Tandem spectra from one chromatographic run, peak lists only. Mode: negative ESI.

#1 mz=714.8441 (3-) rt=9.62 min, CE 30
112.9858;19, 170.9446;19, 173.4895;80, 180.9733;19, 238.9317;100, 248.9610;22, 279.2339;36, 306.9192;87, 316.9475;13, 374.9077;31

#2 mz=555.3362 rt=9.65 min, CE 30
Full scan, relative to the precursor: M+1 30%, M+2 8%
76.8826;4, 104.8520;4, 196.1662;4, 252.2194;4, 339.3269;32, 350.8430;10, 555.3360;100

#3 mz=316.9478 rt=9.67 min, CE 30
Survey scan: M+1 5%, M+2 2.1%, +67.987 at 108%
112.9854;100

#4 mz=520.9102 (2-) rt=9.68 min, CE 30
112.9855;100, 180.9730;34, 248.9605;57, 316.9482;6

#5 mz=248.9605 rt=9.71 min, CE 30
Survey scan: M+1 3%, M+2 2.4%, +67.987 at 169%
112.9855;100, 173.4826;4, 173.4917;8

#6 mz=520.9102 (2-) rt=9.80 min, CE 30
112.9854;100, 173.4902;9, 180.9730;34, 248.9605;52, 316.9482;5

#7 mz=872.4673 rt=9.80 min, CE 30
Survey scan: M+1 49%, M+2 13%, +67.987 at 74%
277.2173;100, 279.2330;88, 476.2794;6, 736.4926;22

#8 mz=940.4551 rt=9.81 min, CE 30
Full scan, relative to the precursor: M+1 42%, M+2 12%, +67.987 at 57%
100.1395;4, 112.9854;23, 277.2174;98, 279.2328;100, 406.3258;4, 476.2773;5, 649.7991;5, 736.4924;33, 740.2343;4

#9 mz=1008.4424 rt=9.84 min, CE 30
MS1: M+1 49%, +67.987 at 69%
112.9852;47, 262.2346;12, 277.2171;96, 279.2331;100, 309.9216;13, 408.2437;17, 537.2135;12, 736.4934;73, 845.6103;14, 929.3616;12

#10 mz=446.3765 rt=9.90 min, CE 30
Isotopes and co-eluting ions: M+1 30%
148.8064;5, 148.8137;8, 148.8215;9, 148.8288;19, 148.8375;17, 148.8449;12, 148.8526;9, 148.8747;5, 387.3418;5, 446.3768;100

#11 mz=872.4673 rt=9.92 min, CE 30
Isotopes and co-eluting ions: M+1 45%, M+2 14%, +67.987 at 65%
112.9854;6, 226.1524;4, 277.2173;100, 279.2329;96, 474.2657;4, 476.2776;6, 557.3690;5, 736.4932;24

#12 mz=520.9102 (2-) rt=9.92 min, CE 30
96.3541;4, 112.9854;100, 173.4841;21, 173.4933;10, 180.9729;44, 248.9602;59, 316.9480;7, 406.1283;4, 450.7436;4, 658.7858;4

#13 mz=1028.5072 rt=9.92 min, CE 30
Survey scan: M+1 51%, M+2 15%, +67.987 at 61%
112.9855;100, 180.9731;8, 235.0893;4, 235.7301;5, 295.8441;4, 372.8666;5, 392.0536;4, 453.2735;5, 512.4199;5, 803.9092;6

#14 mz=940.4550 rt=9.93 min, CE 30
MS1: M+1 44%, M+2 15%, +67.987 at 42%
91.0098;11, 93.0711;11, 112.9853;28, 223.2717;11, 277.2170;90, 279.2329;100, 420.8037;11, 454.2125;10, 635.7188;11, 736.4954;45

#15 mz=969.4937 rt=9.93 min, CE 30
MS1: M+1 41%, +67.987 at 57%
163.8892;10, 223.0006;12, 241.0116;21, 255.2326;17, 279.2328;26, 391.2270;18, 480.9085;10, 515.1928;10, 553.2780;16, 833.5172;100

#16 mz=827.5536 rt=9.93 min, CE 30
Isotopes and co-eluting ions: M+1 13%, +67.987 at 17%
84.8875;11, 277.2175;48, 278.2203;77, 279.2353;66, 280.2368;100, 281.2394;40, 282.2425;15, 424.2653;11, 557.7634;13, 775.0408;13

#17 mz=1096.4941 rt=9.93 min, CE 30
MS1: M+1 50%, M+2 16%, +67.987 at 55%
112.9854;100, 148.8151;10, 148.8210;15, 148.8267;17, 148.8330;45, 148.8392;18, 148.8448;16, 148.8509;11, 148.8567;11, 180.9727;27

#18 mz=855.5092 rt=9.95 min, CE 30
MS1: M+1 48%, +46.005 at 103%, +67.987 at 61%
112.9855;100, 659.5104;21

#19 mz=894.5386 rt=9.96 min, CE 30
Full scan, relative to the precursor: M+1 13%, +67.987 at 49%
112.9855;100, 118.9654;14, 199.0280;14, 281.2477;13, 350.3144;13, 443.3441;14, 458.7973;13, 652.7927;14, 668.7794;16, 690.6984;17

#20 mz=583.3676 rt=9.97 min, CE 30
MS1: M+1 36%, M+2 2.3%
79.9570;2, 174.9560;2, 367.3580;32, 583.3675;100

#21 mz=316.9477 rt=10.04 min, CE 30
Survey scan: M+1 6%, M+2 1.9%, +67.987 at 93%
112.9854;100

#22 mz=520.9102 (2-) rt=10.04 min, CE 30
112.9855;100, 173.4834;15, 173.4929;11, 180.9730;37, 248.9605;55, 316.9473;6

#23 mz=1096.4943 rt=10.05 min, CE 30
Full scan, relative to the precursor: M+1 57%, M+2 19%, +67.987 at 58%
112.9855;100, 122.8611;8, 180.9732;14, 222.2234;10, 556.6582;10, 718.1784;8, 823.7928;11, 878.2532;9, 956.2300;11, 1069.5571;10

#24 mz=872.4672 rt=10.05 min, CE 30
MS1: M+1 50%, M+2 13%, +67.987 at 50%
148.8166;24, 148.8224;27, 148.8280;23, 148.8348;63, 148.8406;20, 148.8463;29, 277.2167;93, 279.2326;100, 309.2717;15, 736.4931;27

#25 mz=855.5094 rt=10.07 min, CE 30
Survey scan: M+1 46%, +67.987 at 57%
112.9855;100, 325.6591;4, 355.3483;4, 406.0816;4, 406.1196;4, 420.5169;4, 540.9268;5, 659.5146;19, 743.8586;4, 839.7513;4

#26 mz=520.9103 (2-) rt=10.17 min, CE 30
112.9855;100, 173.4900;23, 180.9729;33, 248.9606;57, 316.9480;8

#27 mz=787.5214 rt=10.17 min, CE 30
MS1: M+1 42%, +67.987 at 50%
112.9855;100, 168.0427;16, 239.2012;23, 240.2052;19, 277.2189;13, 278.2206;9, 279.2333;25, 280.2366;25, 659.5138;21, 727.5377;22

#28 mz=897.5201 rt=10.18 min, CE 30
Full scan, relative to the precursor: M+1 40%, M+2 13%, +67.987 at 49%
100.1117;9, 112.9855;100, 181.1610;9, 313.7821;10, 406.2792;10, 406.3427;11, 456.2106;10, 623.2719;10, 701.5228;32, 723.4624;11

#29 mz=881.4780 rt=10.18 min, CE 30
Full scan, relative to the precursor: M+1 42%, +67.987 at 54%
112.9855;27, 148.8209;11, 148.8328;35, 148.8389;10, 148.8448;11, 148.8506;10, 255.2334;29, 279.2329;100, 745.5042;52, 851.8537;8

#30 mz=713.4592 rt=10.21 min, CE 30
112.9853;15, 140.0113;8, 148.8308;10, 253.2174;100, 254.2208;64, 279.2330;81, 280.2365;66, 281.2488;14, 295.2277;15, 599.4656;12

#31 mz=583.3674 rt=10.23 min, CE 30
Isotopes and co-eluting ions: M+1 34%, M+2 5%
100.0564;3, 103.0593;3, 174.9557;9, 242.9431;5, 266.1118;3, 286.7833;3, 367.3584;27, 556.6060;3, 563.6056;3, 583.3671;100

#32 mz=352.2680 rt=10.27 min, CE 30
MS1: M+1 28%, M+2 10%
99.9981;10, 121.0401;7, 297.2618;26, 325.2571;100

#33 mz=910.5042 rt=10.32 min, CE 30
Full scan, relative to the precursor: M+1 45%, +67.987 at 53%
112.9855;100, 113.0819;9, 406.4956;14, 574.8254;9, 696.4929;10

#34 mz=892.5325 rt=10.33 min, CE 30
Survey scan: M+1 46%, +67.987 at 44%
112.9853;100, 115.8832;22, 193.0316;24, 267.7885;22, 279.2333;37, 364.1390;26, 453.4020;26, 461.8768;29, 793.7241;25

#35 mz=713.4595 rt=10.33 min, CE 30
140.0117;6, 253.2174;22, 254.2208;14, 255.2331;41, 256.2365;26, 277.2174;100, 278.2207;79, 279.2330;24, 280.2364;21, 645.4991;6

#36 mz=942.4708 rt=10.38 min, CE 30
112.9856;9, 279.2330;100, 476.2797;5, 738.5072;22

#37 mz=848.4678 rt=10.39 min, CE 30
255.2330;36, 269.2493;5, 270.2538;4, 277.2173;100, 279.2329;11, 452.2788;5, 712.4931;23

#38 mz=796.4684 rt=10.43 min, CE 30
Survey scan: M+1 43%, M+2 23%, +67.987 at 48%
277.2169;15, 279.2329;100, 281.2488;6, 738.5098;8

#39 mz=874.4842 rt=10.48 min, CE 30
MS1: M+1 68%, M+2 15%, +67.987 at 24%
277.2172;11, 279.2328;100, 281.2484;6, 738.5078;20

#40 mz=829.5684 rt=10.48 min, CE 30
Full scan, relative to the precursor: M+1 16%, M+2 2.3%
279.2330;74, 280.2364;100, 281.2393;51, 282.2416;15, 769.5493;10

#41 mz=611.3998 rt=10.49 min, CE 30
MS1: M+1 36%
79.9571;2, 395.3894;30, 611.3987;100

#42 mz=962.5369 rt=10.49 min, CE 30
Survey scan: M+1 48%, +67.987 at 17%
112.9855;100, 279.2332;6

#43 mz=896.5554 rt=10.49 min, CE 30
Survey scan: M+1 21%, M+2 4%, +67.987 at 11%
112.9855;100, 113.9886;7, 114.9898;4, 279.2327;6, 280.2361;7

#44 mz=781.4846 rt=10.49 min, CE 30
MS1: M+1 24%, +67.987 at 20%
110.1385;7, 119.0350;7, 250.2440;7, 255.2336;36, 256.2364;19, 277.2175;100, 278.2206;84, 279.2332;10, 501.4932;8, 713.4979;13

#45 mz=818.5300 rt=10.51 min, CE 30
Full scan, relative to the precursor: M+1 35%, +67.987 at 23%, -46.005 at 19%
279.2330;100, 280.2365;13, 281.2401;6, 766.5412;5

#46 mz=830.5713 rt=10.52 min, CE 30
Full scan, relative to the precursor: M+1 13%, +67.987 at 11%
279.2330;68, 280.2365;100, 281.2389;69, 282.2423;34, 283.2436;5, 770.5485;10

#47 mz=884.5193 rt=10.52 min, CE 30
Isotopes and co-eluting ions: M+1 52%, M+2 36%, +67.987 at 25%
102.9567;100, 117.1588;10, 122.0439;10, 234.2827;10, 247.1618;11, 272.0662;12, 278.2272;11, 349.9079;12, 760.0693;13, 802.4390;11

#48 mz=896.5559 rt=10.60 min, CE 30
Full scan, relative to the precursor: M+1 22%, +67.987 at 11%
112.9855;100, 113.9887;9, 114.9894;4, 253.8394;4, 279.2330;8

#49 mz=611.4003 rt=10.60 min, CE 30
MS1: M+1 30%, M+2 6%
116.9013;1, 214.2708;1, 324.7992;1, 379.2145;1, 395.3892;31, 406.4373;1, 438.5236;1, 480.6963;1, 499.1688;2, 611.3989;100

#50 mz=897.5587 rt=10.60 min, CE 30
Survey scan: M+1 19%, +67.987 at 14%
112.9855;100, 113.9886;14, 156.9656;13, 162.9498;15, 280.2374;15, 407.4940;18, 732.5452;15, 756.7562;15

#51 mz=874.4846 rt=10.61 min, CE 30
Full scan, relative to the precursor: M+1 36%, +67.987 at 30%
89.9665;5, 129.9435;4, 190.0697;4, 277.2169;23, 279.2329;100, 281.2487;11, 476.2783;5, 738.5054;12

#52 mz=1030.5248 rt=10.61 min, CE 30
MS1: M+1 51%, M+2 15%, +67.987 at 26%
112.9855;100, 180.9728;9, 216.0184;7, 357.4031;6, 487.0864;7, 508.8768;8, 556.3056;7, 601.1052;7, 623.2409;7, 928.9671;7

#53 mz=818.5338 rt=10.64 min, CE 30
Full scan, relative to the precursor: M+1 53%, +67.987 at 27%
148.8288;7, 148.8379;7, 148.8460;5, 277.2173;5, 279.2331;100, 280.2365;15, 766.5419;4

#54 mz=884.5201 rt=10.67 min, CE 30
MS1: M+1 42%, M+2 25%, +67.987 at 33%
102.9567;100, 157.9495;9, 279.2330;15, 325.0923;8, 406.0282;8, 406.1669;10, 460.2054;8, 755.5172;9

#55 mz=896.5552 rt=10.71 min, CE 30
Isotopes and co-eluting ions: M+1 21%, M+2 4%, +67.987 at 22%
112.9855;100, 113.9888;6, 114.9895;5, 279.2328;8, 280.2369;4

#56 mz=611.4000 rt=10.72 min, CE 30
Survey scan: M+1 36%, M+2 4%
172.9832;2, 211.9263;2, 343.3625;2, 349.9530;2, 381.3045;2, 395.3895;27, 420.5079;2, 438.6936;2, 465.0715;2, 611.3987;100

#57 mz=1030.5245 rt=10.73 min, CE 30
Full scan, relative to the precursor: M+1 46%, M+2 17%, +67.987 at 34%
99.0259;4, 109.0179;4, 112.9855;100, 168.1915;4, 180.9726;6, 351.3911;4, 568.5477;5, 663.9868;4, 746.5988;5, 762.1221;5

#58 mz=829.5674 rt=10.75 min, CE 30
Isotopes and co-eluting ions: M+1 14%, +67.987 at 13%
278.2204;5, 279.2332;70, 280.2364;100, 281.2388;49, 282.2389;10, 769.5494;11

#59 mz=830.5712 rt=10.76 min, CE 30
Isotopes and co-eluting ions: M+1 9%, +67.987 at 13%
83.0574;9, 92.0808;8, 111.1031;10, 169.0308;10, 279.2332;79, 280.2365;100, 281.2398;46, 282.2412;21, 681.2366;10

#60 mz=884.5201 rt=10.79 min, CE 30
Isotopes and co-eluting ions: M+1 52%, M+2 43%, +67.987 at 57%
81.9705;9, 102.9567;100, 112.9854;11, 136.0340;9, 193.1748;9, 237.1505;9, 279.2337;19, 383.4026;9, 407.7862;10, 681.5905;9

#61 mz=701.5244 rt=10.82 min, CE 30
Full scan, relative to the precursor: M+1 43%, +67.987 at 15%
78.9589;20, 140.0117;100, 279.2326;12, 280.2362;8, 281.2486;4, 701.5242;74

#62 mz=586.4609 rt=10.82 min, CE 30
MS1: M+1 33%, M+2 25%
148.8197;31, 148.8261;30, 148.8327;76, 148.8394;29, 148.8454;21, 159.0848;65, 326.3080;20, 520.4736;30, 540.4924;38, 550.4855;100

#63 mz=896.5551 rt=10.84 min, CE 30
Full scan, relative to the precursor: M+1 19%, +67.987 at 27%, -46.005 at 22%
91.0780;6, 110.8820;6, 112.9855;100, 113.9885;6, 229.2424;7, 279.2329;10, 497.9361;6, 544.7849;7, 667.5803;7, 735.4118;6

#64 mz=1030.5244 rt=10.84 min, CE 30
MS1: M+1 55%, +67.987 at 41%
112.9855;100, 138.8398;4, 180.9728;11, 313.6758;4, 581.4892;4, 652.8067;5, 677.3729;5

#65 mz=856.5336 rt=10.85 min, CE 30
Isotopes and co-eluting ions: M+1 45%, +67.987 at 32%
112.9854;100, 148.8149;19, 148.8253;22, 148.8345;44, 148.8446;22, 148.8533;16, 279.2333;14, 297.7441;11, 387.7571;11, 810.5131;11

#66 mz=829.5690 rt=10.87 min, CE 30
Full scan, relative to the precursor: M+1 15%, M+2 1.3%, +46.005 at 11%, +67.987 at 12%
277.2174;5, 278.2208;5, 279.2332;72, 280.2365;100, 281.2384;46, 282.2418;12, 283.2557;6, 769.5502;10

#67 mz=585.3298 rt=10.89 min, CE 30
159.0846;100

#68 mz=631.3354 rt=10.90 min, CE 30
159.0846;100

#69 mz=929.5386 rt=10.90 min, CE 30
189.1674;7, 241.0126;20, 279.2334;29, 283.2641;25, 297.0376;7, 373.4346;7, 419.2582;15, 581.3112;13, 861.5493;100, 925.4487;7

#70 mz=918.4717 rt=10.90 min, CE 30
112.9852;13, 152.9823;4, 177.8736;5, 205.9723;4, 218.7435;4, 255.2329;29, 279.2331;100, 285.0645;4, 452.2774;7, 714.5086;31

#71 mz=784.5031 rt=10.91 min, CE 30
152.9956;9, 255.2331;28, 256.2366;22, 257.2386;9, 279.2330;100, 280.2364;80, 281.2386;20, 281.2496;15, 283.2649;9, 716.5143;13

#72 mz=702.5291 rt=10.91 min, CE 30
78.9588;22, 140.0117;100, 148.8121;7, 148.8222;7, 148.8334;16, 148.8432;8, 148.8540;6, 237.0442;5, 366.9915;4, 702.5272;85

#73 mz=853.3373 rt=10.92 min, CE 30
79.0208;34, 255.2335;43, 279.2325;100, 431.3457;35, 596.8646;39

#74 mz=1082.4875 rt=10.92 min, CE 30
154.1446;64, 213.0958;66, 244.7918;65, 262.7192;58, 265.1059;73, 270.9089;74, 407.3509;73, 407.3799;100, 435.9268;67, 962.1381;73

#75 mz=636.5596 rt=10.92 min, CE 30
83.9519;56, 126.8819;56, 159.0844;92, 161.0812;100, 343.1378;66

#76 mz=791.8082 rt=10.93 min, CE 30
168.0428;43, 230.1519;15, 277.2152;17, 278.2200;23, 279.2332;23, 280.2354;24, 409.8533;15, 576.1198;14, 611.7401;15, 731.5629;100

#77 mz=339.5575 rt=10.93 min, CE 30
81.0381;85, 153.0121;100, 168.1037;93

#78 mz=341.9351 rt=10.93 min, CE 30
79.5202;20, 85.3786;18, 88.5328;19, 99.1738;22, 127.5905;19, 132.6255;22, 133.6359;21, 165.6573;20, 170.7003;23, 173.4869;100

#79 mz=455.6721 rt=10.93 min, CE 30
82.0284;85, 87.8893;82, 120.9893;100, 199.8803;87, 241.9366;96, 258.7426;85, 438.3190;100

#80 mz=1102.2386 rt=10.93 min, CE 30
136.9811;69, 178.0229;76, 209.9631;100, 335.6564;83, 353.7719;74, 402.3322;82, 486.3725;82, 684.8983;86, 821.6651;82, 1009.8016;90

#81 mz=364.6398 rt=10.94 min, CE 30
76.2153;20, 82.8298;18, 91.0715;19, 91.5038;18, 95.4373;18, 113.6828;20, 173.4834;100, 173.4929;71, 262.0725;21

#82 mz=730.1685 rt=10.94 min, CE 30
148.8111;35, 148.8193;54, 148.8268;66, 148.8357;100, 148.8435;52, 148.8515;35, 203.2067;22, 248.9826;21, 619.4675;22, 722.1222;22

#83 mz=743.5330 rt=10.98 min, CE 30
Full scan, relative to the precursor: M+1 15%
140.0117;6, 279.2330;65, 280.2364;100, 281.2392;46, 281.2496;16, 282.2539;49, 283.2549;36, 284.2581;10, 743.5354;6

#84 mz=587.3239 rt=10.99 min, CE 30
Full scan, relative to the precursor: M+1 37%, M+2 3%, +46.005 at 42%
159.0846;100, 160.0880;12, 161.0815;18

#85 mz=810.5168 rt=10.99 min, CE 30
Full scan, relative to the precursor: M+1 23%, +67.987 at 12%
279.2329;100, 280.2364;93, 281.2374;15, 281.2486;32, 282.2520;50, 283.2547;18, 742.5304;19

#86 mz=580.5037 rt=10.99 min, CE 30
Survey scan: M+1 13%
278.2204;23, 281.2485;81, 282.2518;70, 283.2643;100, 284.2679;94, 295.2277;89, 296.2313;90, 297.2434;82, 298.2466;72, 534.4888;15

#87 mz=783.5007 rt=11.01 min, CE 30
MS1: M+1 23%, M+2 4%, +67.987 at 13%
255.2331;31, 256.2365;20, 279.2330;100, 280.2364;76, 453.2822;5, 715.5117;15

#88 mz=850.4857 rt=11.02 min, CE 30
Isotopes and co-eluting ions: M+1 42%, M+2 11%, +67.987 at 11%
112.9850;4, 255.2330;27, 279.2329;100, 452.2786;6, 714.5090;23

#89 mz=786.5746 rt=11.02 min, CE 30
78.9589;6, 152.9957;44, 279.2330;40, 281.2487;32, 283.2643;100, 415.2253;7, 417.2415;10, 419.2568;36, 437.2674;18, 699.4970;18

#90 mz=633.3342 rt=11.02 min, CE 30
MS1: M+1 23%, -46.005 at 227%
159.0846;100, 160.0879;13, 161.0814;17

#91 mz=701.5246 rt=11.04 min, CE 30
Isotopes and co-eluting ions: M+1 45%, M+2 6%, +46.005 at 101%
78.9588;22, 140.0117;100, 180.2279;4, 279.2346;6, 296.0809;4, 574.3011;4, 579.7234;4, 701.5234;85

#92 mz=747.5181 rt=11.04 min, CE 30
168.0430;17, 687.5450;100

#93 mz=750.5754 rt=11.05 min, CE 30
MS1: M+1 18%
78.9588;4, 168.0429;16, 227.2015;22, 255.2329;11, 277.2165;14, 279.2324;13, 688.5472;11, 689.5505;11, 690.5543;100

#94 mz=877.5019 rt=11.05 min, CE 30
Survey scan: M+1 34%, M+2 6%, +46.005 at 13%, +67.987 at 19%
174.9559;8, 279.2330;100, 280.2364;54, 281.2485;56, 282.2521;40, 300.1360;6, 479.2955;10, 633.9836;5, 741.5283;42, 776.1854;5

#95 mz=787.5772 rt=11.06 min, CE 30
152.9957;69, 279.2329;40, 280.2366;30, 281.2484;27, 282.2523;23, 283.2643;100, 284.2677;73, 419.2569;34, 420.2606;30, 700.5004;28

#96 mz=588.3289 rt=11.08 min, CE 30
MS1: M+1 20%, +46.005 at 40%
131.9380;4, 139.8446;4, 159.0846;100, 160.0888;30, 161.0815;31, 162.0849;4, 171.8882;4, 574.1817;5

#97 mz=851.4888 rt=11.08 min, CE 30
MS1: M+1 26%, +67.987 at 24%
255.2333;38, 279.2333;100, 280.2361;51, 398.8879;14, 409.7815;25, 488.6977;13, 496.7368;15, 522.1271;15, 533.7506;13, 715.5114;49

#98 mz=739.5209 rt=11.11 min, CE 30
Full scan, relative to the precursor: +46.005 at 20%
277.2168;14, 278.2201;8, 279.2330;100, 280.2365;70, 281.2484;6, 687.5450;11, 689.5553;8

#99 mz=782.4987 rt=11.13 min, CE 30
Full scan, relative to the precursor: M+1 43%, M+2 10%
255.2331;29, 279.2330;100, 452.2783;5, 714.5079;8

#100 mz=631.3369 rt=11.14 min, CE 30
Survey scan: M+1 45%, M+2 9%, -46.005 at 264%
159.0846;100

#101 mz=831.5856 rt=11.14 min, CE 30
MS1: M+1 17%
168.0426;5, 279.2330;76, 280.2365;100, 281.2389;22, 281.2484;59, 282.2528;98, 283.2549;53, 284.2577;13, 771.5635;19

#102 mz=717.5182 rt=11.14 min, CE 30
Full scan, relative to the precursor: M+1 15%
140.0115;9, 255.2328;23, 256.2361;30, 257.2394;17, 279.2330;62, 280.2364;100, 281.2391;60, 282.2416;23, 407.0529;5, 453.2842;5

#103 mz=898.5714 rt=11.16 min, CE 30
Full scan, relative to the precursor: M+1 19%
112.9855;100, 113.9888;7, 114.9898;5, 279.2342;5

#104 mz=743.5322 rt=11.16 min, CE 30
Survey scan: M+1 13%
140.0114;8, 277.2169;11, 278.2203;19, 279.2339;70, 280.2365;100, 281.2399;49, 282.2541;45, 283.2546;30, 284.2567;8, 743.5338;5

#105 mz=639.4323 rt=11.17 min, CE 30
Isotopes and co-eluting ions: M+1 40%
155.9976;2, 407.7708;3, 407.8014;3, 423.4204;25, 425.0704;2, 639.4303;100

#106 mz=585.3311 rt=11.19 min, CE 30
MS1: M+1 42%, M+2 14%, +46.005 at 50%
159.0846;100

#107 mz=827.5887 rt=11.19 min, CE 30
277.2172;5, 279.2330;100, 280.2364;63, 281.2489;7, 767.5433;6

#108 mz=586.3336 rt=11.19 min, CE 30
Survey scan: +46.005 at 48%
159.0846;100, 160.0831;4, 160.0881;13, 540.5022;4

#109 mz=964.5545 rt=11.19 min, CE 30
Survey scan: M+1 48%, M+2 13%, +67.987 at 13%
112.9854;100, 281.2491;5

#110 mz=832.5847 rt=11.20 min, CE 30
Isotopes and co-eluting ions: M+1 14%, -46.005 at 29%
279.2329;59, 280.2365;100, 281.2384;40, 281.2494;35, 282.2540;77, 283.2548;62, 284.2578;22, 285.2603;6, 636.0060;7, 772.5674;20

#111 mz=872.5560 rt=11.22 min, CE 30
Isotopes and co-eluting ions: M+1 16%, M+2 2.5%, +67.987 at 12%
89.0242;8, 103.8898;7, 112.9855;100, 113.9887;7, 172.9104;7, 244.8580;7, 279.2327;12, 281.2501;8, 295.8451;7, 323.9306;7

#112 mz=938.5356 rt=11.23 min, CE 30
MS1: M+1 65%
112.9854;100, 165.1017;5, 264.7748;4, 324.0661;5, 339.2336;5, 381.2285;5, 573.2252;5, 628.1691;5, 628.6902;6

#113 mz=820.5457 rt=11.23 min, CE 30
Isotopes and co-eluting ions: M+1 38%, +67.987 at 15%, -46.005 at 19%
279.2329;100, 280.2364;19, 281.2489;96, 282.2525;16, 504.3111;4, 506.3265;5, 768.5565;10, 770.5605;6

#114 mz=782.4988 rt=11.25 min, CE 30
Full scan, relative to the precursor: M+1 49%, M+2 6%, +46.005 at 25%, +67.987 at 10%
255.2331;30, 279.2329;100, 452.2780;5, 714.5091;9

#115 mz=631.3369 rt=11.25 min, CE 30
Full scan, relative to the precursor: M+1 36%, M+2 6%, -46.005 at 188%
159.0846;100

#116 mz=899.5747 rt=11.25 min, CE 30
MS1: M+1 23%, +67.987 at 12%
75.1023;10, 85.1071;11, 112.9855;100, 113.9886;12, 148.1012;11, 186.2241;10, 194.1279;11, 229.8426;10, 277.6951;12, 713.5124;12

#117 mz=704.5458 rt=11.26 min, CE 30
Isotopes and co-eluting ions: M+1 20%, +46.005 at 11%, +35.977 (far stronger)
78.9587;15, 140.0116;100, 148.8070;10, 148.8179;11, 148.8258;20, 148.8361;26, 148.8457;17, 148.8551;12, 408.2808;8, 704.5436;100

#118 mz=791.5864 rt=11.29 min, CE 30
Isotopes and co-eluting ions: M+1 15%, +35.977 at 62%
78.9585;10, 168.0430;49, 169.0461;4, 241.2168;10, 242.2210;6, 281.2488;17, 282.2516;11, 729.5536;4, 730.5604;7, 731.5673;100

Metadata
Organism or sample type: Helicoverpa armigera
Acquired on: Thermo Fusion Tribrid Orbitrap
Material: whole larvae
Treatment: artificial diet (control)
Medium: artificial diet
Time: late response (48 h)
Method: negative mode
Sample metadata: sample source: Late
Project: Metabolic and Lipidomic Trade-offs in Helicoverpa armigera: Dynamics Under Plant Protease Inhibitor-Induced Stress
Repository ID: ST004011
